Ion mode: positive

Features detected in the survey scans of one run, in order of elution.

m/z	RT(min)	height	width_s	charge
281.057	2.14	6.1e0	5	-
132.108	2.15	1.2e1	4	-
114.971	2.16	1.3e1	3	-
478.121	2.17	1.7e1	3	-
171.988	2.17	4.1e0	6	-
187.960	2.18	3.0e0	4	-
111.022	2.19	1.4e1	7	-
156.969	2.20	6.1e0	4	-
100.512	2.21	4.1e0	4	-
208.945	2.22	6.1e0	5	-
110.021	2.22	5.1e0	4	-
130.048	2.22	5.1e0	6	-
130.969	2.23	3.6e1	11	-
114.975	2.23	1.0e1	2	-
112.963	2.23	7.1e0	4	-
499.189	2.23	2.0e0	4	-
130.014	2.24	6.1e0	8	-
128.040	2.24	5.1e0	6	-
111.025	2.26	1.7e1	6	-
111.976	2.26	5.1e0	6	-
156.971	2.26	4.9e0	3	-
205.008	2.26	2.0e0	3	-
160.077	2.27	1.8e1	2	-
100.508	2.27	1.1e1	3	-
268.100	2.27	5.5e0	6	-
102.011	2.27	4.1e0	10	-
234.946	2.27	3.0e0	3	-
112.959	2.29	8.1e0	3	-
112.014	2.29	4.1e0	2	-
147.970	2.29	2.0e0	5	-
139.036	2.30	8.1e0	4	-
186.965	2.31	2.2e1	6	-
189.130	2.33	1.8e1	3	-
111.984	2.33	8.1e0	3	-
130.007	2.33	6.1e0	5	-
110.012	2.33	5.1e0	4	-
102.088	2.34	4.1e0	3	-
115.969	2.35	8.4e0	4	-
127.040	2.35	2.0e0	4	-
128.955	2.38	3.5e1	18	-
